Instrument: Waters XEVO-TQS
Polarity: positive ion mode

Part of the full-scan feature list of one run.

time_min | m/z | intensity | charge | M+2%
6.27 | 329.048 | 8.6e7 | - | -
6.27 | 327.384 | 8.2e7 | - | -
6.27 | 326.551 | 8.2e7 | - | -
6.27 | 327.448 | 7.6e7 | - | -
6.27 | 328.920 | 7.3e7 | - | -
6.27 | 328.856 | 7.1e7 | - | -
6.27 | 328.728 | 7.0e7 | - | -
6.27 | 328.984 | 7.0e7 | - | -
6.27 | 328.792 | 6.9e7 | - | -
6.27 | 329.113 | 6.8e7 | - | -
6.27 | 328.664 | 6.6e7 | - | -
6.27 | 327.512 | 5.8e7 | - | -
6.30 | 745.773 | 9.0e7 | - | -
6.30 | 745.965 | 8.8e7 | - | -
6.30 | 745.901 | 8.4e7 | - | -
6.30 | 447.946 | 7.9e7 | - | -
6.30 | 745.837 | 7.7e7 | - | -
6.34 | 474.324 | 9.6e7 | - | -
6.34 | 473.812 | 9.4e7 | - | -
6.34 | 492.123 | 9.3e7 | - | -
6.34 | 473.876 | 9.1e7 | - | -
6.34 | 474.516 | 8.7e7 | - | -
6.34 | 474.452 | 8.7e7 | - | -
6.34 | 473.748 | 8.5e7 | - | -
6.34 | 474.388 | 8.5e7 | - | -
6.34 | 474.644 | 7.7e7 | - | -
6.34 | 474.580 | 7.5e7 | - | -
6.34 | 474.709 | 7.4e7 | - | -
6.34 | 474.772 | 5.6e7 | - | -
6.34 | 474.837 | 5.2e7 | - | -
6.34 | 474.901 | 4.5e7 | - | -
6.37 | 138.740 | 6.8e7 | - | -
6.37 | 138.933 | 6.4e7 | - | -
6.37 | 139.189 | 6.1e7 | - | -
6.37 | 139.125 | 6.1e7 | - | -
6.37 | 138.804 | 5.8e7 | - | -
6.37 | 139.253 | 5.4e7 | - | -
6.37 | 138.612 | 4.6e7 | - | -
6.37 | 125.869 | 3.3e7 | - | -
6.37 | 125.805 | 3.2e7 | - | -
6.41 | 166.597 | 9.4e7 | - | -
6.41 | 139.061 | 6.4e7 | - | -
6.41 | 138.997 | 6.1e7 | - | -
6.41 | 139.317 | 4.5e7 | - | -
6.41 | 279.617 | 2.6e7 | - | -
6.41 | 98.075 | 1.9e7 | - | -
6.41 | 167.558 | 1.9e7 | - | -
6.44 | 167.365 | 9.4e7 | - | -
6.44 | 166.533 | 7.4e7 | - | -
6.44 | 167.429 | 6.9e7 | - | -
6.44 | 166.469 | 5.1e7 | - | -
6.44 | 208.092 | 4.4e7 | - | -
6.44 | 207.836 | 4.3e7 | - | -
6.44 | 139.381 | 3.8e7 | - | -
6.44 | 255.925 | 2.4e7 | - | -
6.44 | 255.861 | 2.4e7 | - | -
6.44 | 255.989 | 2.3e7 | - | -
6.44 | 256.053 | 2.3e7 | - | -
6.44 | 255.733 | 2.2e7 | - | -
6.44 | 255.797 | 2.2e7 | - | -
6.44 | 255.541 | 1.7e7 | - | -
6.44 | 255.605 | 1.7e7 | - | -
6.47 | 138.869 | 6.3e7 | - | -
6.47 | 138.676 | 4.8e7 | - | -
6.47 | 208.348 | 3.3e7 | - | -
6.47 | 125.740 | 2.9e7 | - | -
6.47 | 265.722 | 2.8e7 | - | -
6.47 | 208.412 | 2.8e7 | - | -
6.47 | 179.853 | 2.2e7 | - | -
6.47 | 180.237 | 1.9e7 | - | -
6.47 | 179.725 | 1.9e7 | - | -
6.47 | 180.173 | 1.9e7 | - | -
6.47 | 179.917 | 1.8e7 | - | -
6.47 | 97.755 | 1.6e7 | - | -
6.54 | 488.730 | 8.9e7 | - | -
6.54 | 488.602 | 8.5e7 | - | -
6.54 | 488.666 | 8.4e7 | - | -
6.54 | 487.705 | 8.4e7 | - | -
6.54 | 488.858 | 5.6e7 | - | -
6.54 | 488.986 | 4.3e7 | - | -
6.58 | 213.855 | 9.4e7 | - | -
6.58 | 488.538 | 9.1e7 | - | -
6.58 | 214.560 | 9.0e7 | - | -
6.58 | 214.624 | 7.9e7 | - | -
6.58 | 213.791 | 7.4e7 | - | -
6.58 | 488.794 | 7.1e7 | - | -
6.58 | 214.688 | 5.6e7 | - | -
6.58 | 213.727 | 5.2e7 | - | -
6.58 | 214.752 | 4.3e7 | - | -
6.58 | 214.816 | 3.2e7 | - | -
6.58 | 446.986 | 2.9e7 | - | -
6.58 | 214.944 | 2.0e7 | - | -
6.58 | 140.085 | 1.5e7 | - | -
6.64 | 363.496 | 9.4e7 | - | -
6.64 | 654.353 | 9.2e7 | - | -
6.64 | 658.451 | 9.1e7 | - | -
6.64 | 658.963 | 9.1e7 | - | -
6.64 | 658.003 | 9.0e7 | - | -
6.64 | 658.387 | 8.3e7 | - | -
6.64 | 659.155 | 7.8e7 | - | -
6.64 | 658.131 | 7.6e7 | - | -
6.64 | 297.034 | 7.2e7 | - | -
6.64 | 296.906 | 6.4e7 | - | -
6.64 | 297.226 | 6.2e7 | - | -
6.64 | 297.098 | 6.1e7 | - | -
6.64 | 296.841 | 6.0e7 | - | -
6.64 | 659.475 | 5.9e7 | - | -
6.64 | 296.970 | 5.8e7 | - | -
6.64 | 297.162 | 5.7e7 | - | -
6.64 | 659.411 | 5.5e7 | - | -
6.64 | 296.777 | 5.5e7 | - | -
6.64 | 297.290 | 5.5e7 | - | -
6.64 | 297.354 | 5.2e7 | - | -
6.64 | 659.731 | 5.2e7 | - | -
6.64 | 296.713 | 5.0e7 | - | -
6.64 | 358.245 | 4.9e7 | - | -
6.64 | 654.289 | 4.2e7 | - | -
6.64 | 297.418 | 4.1e7 | - | -
6.64 | 296.649 | 3.9e7 | - | -
6.64 | 296.585 | 3.7e7 | - | -
6.64 | 363.880 | 3.2e7 | - | -
6.64 | 358.181 | 3.0e7 | - | -
6.64 | 363.816 | 2.8e7 | - | -
6.64 | 364.200 | 2.5e7 | - | -
6.64 | 296.521 | 2.4e7 | - | -
6.64 | 364.904 | 1.7e7 | - | -
6.68 | 656.146 | 9.7e7 | - | -
6.68 | 656.082 | 9.6e7 | - | -
6.68 | 658.899 | 9.4e7 | - | -
6.68 | 659.027 | 8.6e7 | - | -
6.68 | 659.091 | 7.9e7 | - | -
6.68 | 658.067 | 7.7e7 | - | -
6.68 | 659.219 | 7.0e7 | - | -
6.68 | 658.323 | 6.9e7 | - | -
6.68 | 659.283 | 6.8e7 | - | -
6.68 | 658.259 | 6.7e7 | - | -
6.68 | 658.195 | 6.6e7 | - | -
6.68 | 659.539 | 5.9e7 | - | -
6.68 | 659.347 | 5.7e7 | - | -
6.68 | 659.667 | 4.9e7 | - | -
6.68 | 659.603 | 4.5e7 | - | -
6.68 | 659.795 | 3.6e7 | - | -
6.68 | 140.149 | 1.3e7 | - | -
6.71 | 182.158 | 1.8e7 | - | -
6.71 | 182.094 | 1.7e7 | - | -
6.71 | 464.849 | 1.6e7 | - | -
6.71 | 139.765 | 1.3e7 | - | -
6.71 | 140.021 | 1.3e7 | - | -
6.71 | 280.065 | 1.2e7 | - | -
6.71 | 181.646 | 1.1e7 | - | -
6.75 | 278.529 | 1.7e7 | - | -
6.75 | 464.593 | 1.6e7 | - | -
6.75 | 462.608 | 1.6e7 | - | -
6.75 | 139.957 | 1.5e7 | - | -
6.75 | 464.529 | 1.5e7 | - | -
6.75 | 463.056 | 1.3e7 | - | -
6.78 | 279.553 | 3.6e7 | - | -
6.78 | 252.468 | 3.0e7 | - | -
6.78 | 280.322 | 1.8e7 | - | -
6.78 | 279.745 | 1.7e7 | - | -
6.78 | 462.672 | 1.5e7 | - | -
6.78 | 280.129 | 1.4e7 | - | -
6.78 | 462.736 | 1.3e7 | - | -
6.81 | 252.019 | 7.4e7 | - | -
6.81 | 252.083 | 7.0e7 | - | -
6.81 | 251.955 | 6.7e7 | - | -
6.81 | 251.891 | 6.7e7 | - | -
6.81 | 251.763 | 6.6e7 | - | -
6.81 | 252.212 | 6.3e7 | - | -
6.81 | 252.147 | 6.2e7 | - | -
6.81 | 251.827 | 6.1e7 | - | -
6.81 | 252.276 | 5.7e7 | - | -
6.81 | 251.699 | 5.7e7 | - | -
6.81 | 251.635 | 5.6e7 | - | -
6.81 | 251.571 | 5.3e7 | - | -
6.81 | 252.340 | 5.0e7 | - | -
6.81 | 254.004 | 4.1e7 | - | -
6.81 | 253.876 | 3.8e7 | - | -
6.81 | 251.507 | 3.7e7 | - | -
6.81 | 253.684 | 3.6e7 | - | -
6.81 | 254.261 | 3.1e7 | - | -
6.81 | 253.556 | 2.9e7 | - | -
6.81 | 254.389 | 2.8e7 | - | -
6.81 | 251.443 | 2.4e7 | - | -
6.81 | 252.596 | 1.7e7 | - | -
6.81 | 462.928 | 1.5e7 | - | -
6.81 | 139.829 | 1.3e7 | - | -
6.85 | 254.132 | 4.0e7 | - | -
6.85 | 253.812 | 3.9e7 | - | -
6.85 | 253.940 | 3.9e7 | - | -
6.85 | 252.404 | 3.9e7 | - | -
6.85 | 254.068 | 3.8e7 | - | -
6.85 | 253.748 | 3.6e7 | - | -
6.85 | 254.197 | 3.3e7 | - | -
6.85 | 253.620 | 3.1e7 | - | -
6.85 | 253.492 | 2.6e7 | - | -
6.85 | 254.325 | 2.6e7 | - | -
6.85 | 181.838 | 1.9e7 | - | -
6.85 | 464.913 | 1.8e7 | - | -
6.85 | 182.222 | 1.8e7 | - | -
